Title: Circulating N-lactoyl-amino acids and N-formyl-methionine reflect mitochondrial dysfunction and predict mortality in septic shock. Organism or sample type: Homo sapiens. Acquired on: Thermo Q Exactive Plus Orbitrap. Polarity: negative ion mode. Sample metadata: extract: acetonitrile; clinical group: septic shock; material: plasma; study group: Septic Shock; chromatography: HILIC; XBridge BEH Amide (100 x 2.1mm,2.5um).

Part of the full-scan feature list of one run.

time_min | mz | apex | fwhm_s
14.43 | 105.047 | 3.0e4 | 56
14.47 | 118.918 | 1.5e5 | 24
14.49 | 74.025 | 6.4e4 | 14
14.49 | 278.001 | 4.7e4 | 42
14.49 | 229.002 | 3.9e4 | 101
14.52 | 330.990 | 3.0e4 | 39
14.52 | 196.984 | 3.0e4 | 60
14.54 | 246.981 | 1.3e5 | 50
14.54 | 122.025 | 1.0e5 | 9
14.54 | 328.985 | 4.3e4 | 37
14.56 | 286.974 | 3.5e4 | 50
14.60 | 329.031 | 1.1e5 | 51
14.60 | 336.964 | 4.8e4 | 59
14.63 | 236.953 | 1.1e5 | 113
14.63 | 164.012 | 5.0e4 | 46
14.69 | 83.025 | 5.9e5 | 315
14.69 | 248.987 | 6.5e4 | 60
14.73 | 374.328 | 6.8e4 | 10
14.76 | 156.944 | 6.1e4 | 105
14.78 | 174.955 | 4.4e5 | 174
14.78 | 91.030 | 2.8e5 | 24
14.78 | 256.962 | 1.2e5 | 59
14.78 | 174.962 | 9.3e4 | 141
14.78 | 197.994 | 8.2e4 | 59
14.78 | 313.053 | 7.7e4 | 39
14.78 | 257.016 | 4.9e4 | 63
14.78 | 172.966 | 4.5e4 | 140
14.78 | 381.977 | 3.1e4 | 26
14.78 | 278.998 | 3.0e4 | 38
14.78 | 172.882 | 3.0e4 | 20
14.82 | 254.961 | 2.4e5 | 59
14.82 | 292.892 | 2.4e5 | 87
14.82 | 348.935 | 6.8e4 | 24
14.82 | 234.914 | 3.7e4 | 14
14.82 | 178.984 | 3.6e4 | 62
14.84 | 173.958 | 6.6e5 | 49
14.84 | 336.899 | 4.6e5 | 33
14.84 | 310.902 | 3.2e5 | 101
14.84 | 286.912 | 2.9e5 | 122
14.84 | 179.038 | 2.1e5 | 80
14.84 | 209.934 | 1.4e5 | 41
14.84 | 250.982 | 1.4e5 | 78
14.84 | 288.909 | 1.2e5 | 120
14.84 | 418.902 | 1.1e5 | 39
14.84 | 396.866 | 7.6e4 | 21
14.84 | 311.902 | 7.2e4 | 28
14.84 | 74.025 | 6.4e4 | 16
14.84 | 370.869 | 6.2e4 | 117
14.84 | 474.843 | 6.1e4 | 16
14.84 | 293.891 | 5.5e4 | 75
14.84 | 171.067 | 5.3e4 | 79
14.84 | 414.876 | 5.2e4 | 16
14.84 | 252.925 | 4.9e4 | 18
14.84 | 360.935 | 4.7e4 | 33
14.84 | 334.939 | 4.7e4 | 62
14.84 | 312.899 | 4.5e4 | 100
14.84 | 294.889 | 3.9e4 | 25
14.84 | 270.935 | 3.6e4 | 54
14.87 | 335.903 | 1.0e5 | 34
14.87 | 155.947 | 9.3e4 | 124
14.87 | 186.077 | 4.9e4 | 83
14.87 | 136.936 | 2.9e4 | 101
14.89 | 221.031 | 8.4e4 | 58
14.91 | 252.979 | 5.3e4 | 76
14.91 | 242.104 | 3.1e4 | 57
14.93 | 212.929 | 3.2e4 | 37
14.95 | 122.025 | 1.2e5 | 50
14.95 | 211.932 | 5.2e4 | 41
14.95 | 417.906 | 3.6e4 | 33
14.95 | 382.971 | 3.0e4 | 38
14.97 | 144.067 | 5.5e4 | 76
14.97 | 275.936 | 5.2e4 | 43
14.97 | 268.131 | 3.7e4 | 49
14.97 | 172.964 | 3.6e4 | 118
14.97 | 419.902 | 3.3e4 | 35
15.00 | 210.932 | 5.4e5 | 45
15.00 | 300.968 | 1.5e5 | 43
15.00 | 197.093 | 7.2e4 | 55
15.00 | 240.871 | 4.3e4 | 18
15.00 | 276.943 | 4.2e4 | 55
15.00 | 299.972 | 4.2e4 | 43
15.00 | 137.996 | 3.5e4 | 43
15.00 | 295.086 | 3.4e4 | 45
15.00 | 440.885 | 3.3e4 | 51
15.02 | 258.921 | 4.1e5 | 45
15.02 | 277.932 | 3.8e4 | 43
15.02 | 344.999 | 3.6e4 | 43
15.02 | 118.970 | 3.6e4 | 67
15.02 | 341.924 | 3.4e4 | 45
15.04 | 280.958 | 3.0e4 | 42
15.06 | 74.025 | 7.0e4 | 16
15.06 | 260.918 | 4.4e4 | 43
15.08 | 156.013 | 1.5e5 | 116
15.08 | 204.971 | 1.1e5 | 64
15.08 | 259.921 | 7.1e4 | 42
15.08 | 220.945 | 5.9e4 | 67
15.11 | 176.984 | 9.5e4 | 53
15.13 | 116.973 | 1.0e5 | 43
15.15 | 340.924 | 1.6e5 | 47
15.15 | 257.925 | 1.1e5 | 45
15.15 | 102.038 | 8.8e4 | 78
15.15 | 164.978 | 4.5e4 | 50
15.17 | 276.932 | 2.0e5 | 42
15.17 | 235.954 | 1.8e5 | 105
15.17 | 198.955 | 1.1e5 | 43
15.17 | 339.928 | 5.2e4 | 45
15.17 | 180.952 | 4.4e4 | 47
15.19 | 380.906 | 3.8e4 | 40
15.19 | 358.881 | 3.4e4 | 30
15.22 | 78.919 | 3.8e4 | 50
15.22 | 158.912 | 3.1e4 | 54
15.26 | 74.025 | 6.6e4 | 11
15.26 | 80.917 | 4.1e4 | 51
15.26 | 82.954 | 3.2e4 | 38
15.28 | 239.060 | 8.5e4 | 34
15.28 | 114.936 | 8.3e4 | 38
15.28 | 265.075 | 6.2e4 | 80
15.30 | 76.970 | 3.5e5 | 49
15.30 | 165.041 | 7.6e4 | 33
15.30 | 194.940 | 5.7e4 | 41
15.30 | 298.914 | 5.5e4 | 20
15.30 | 313.079 | 4.2e4 | 34
15.30 | 160.912 | 3.4e4 | 55
15.30 | 310.141 | 3.3e4 | 49
15.33 | 84.009 | 1.2e5 | 16
15.33 | 256.237 | 5.5e4 | 21
15.33 | 330.919 | 4.7e4 | 19
15.33 | 233.155 | 4.0e4 | 25
15.35 | 126.905 | 3.0e5 | 29
15.35 | 143.108 | 1.6e5 | 30
15.35 | 182.989 | 9.7e4 | 43
15.35 | 222.991 | 8.2e4 | 40
15.35 | 171.139 | 7.2e4 | 67
15.35 | 281.249 | 7.0e4 | 22
15.35 | 267.091 | 5.3e4 | 58
15.35 | 139.976 | 4.9e4 | 30
15.35 | 98.949 | 4.8e4 | 36
15.35 | 120.017 | 4.8e4 | 40
15.35 | 116.934 | 4.2e4 | 42
15.35 | 156.955 | 3.6e4 | 22
15.35 | 135.945 | 3.5e4 | 37
15.35 | 416.023 | 3.3e4 | 22
15.35 | 197.958 | 3.1e4 | 42
15.37 | 97.041 | 5.7e5 | 50
15.37 | 91.030 | 4.4e5 | 34
15.37 | 87.045 | 1.6e5 | 79
15.37 | 80.012 | 7.5e4 | 29
15.37 | 135.971 | 7.4e4 | 33
15.37 | 144.976 | 4.3e4 | 57
15.37 | 215.015 | 3.2e4 | 54
15.37 | 316.880 | 3.2e4 | 26
15.37 | 188.966 | 3.2e4 | 34
15.37 | 130.931 | 3.1e4 | 33
15.37 | 241.120 | 3.1e4 | 46
15.39 | 73.030 | 5.4e5 | 511
15.39 | 100.986 | 2.7e5 | 66
15.39 | 134.973 | 1.2e5 | 25
15.39 | 74.025 | 6.7e4 | 8
15.39 | 102.010 | 3.6e4 | 22
15.39 | 297.153 | 3.1e4 | 13
15.41 | 212.075 | 2.2e5 | 75
15.41 | 283.265 | 2.2e5 | 24
15.41 | 112.986 | 2.0e5 | 43
15.41 | 95.981 | 1.3e5 | 33
15.41 | 159.010 | 1.1e5 | 22
15.41 | 191.108 | 1.0e5 | 19
15.41 | 311.169 | 9.2e4 | 20
15.41 | 215.033 | 7.7e4 | 17
15.41 | 325.185 | 7.3e4 | 20
15.41 | 122.968 | 6.5e4 | 21
15.41 | 74.962 | 5.7e4 | 19
15.41 | 188.940 | 5.5e4 | 20
15.41 | 339.200 | 5.3e4 | 15
15.41 | 101.981 | 5.2e4 | 21
15.41 | 119.947 | 4.5e4 | 13
15.41 | 92.928 | 4.5e4 | 17
15.41 | 265.148 | 3.5e4 | 30
15.41 | 121.014 | 3.4e4 | 38
15.48 | 122.036 | 1.2e5 | 4
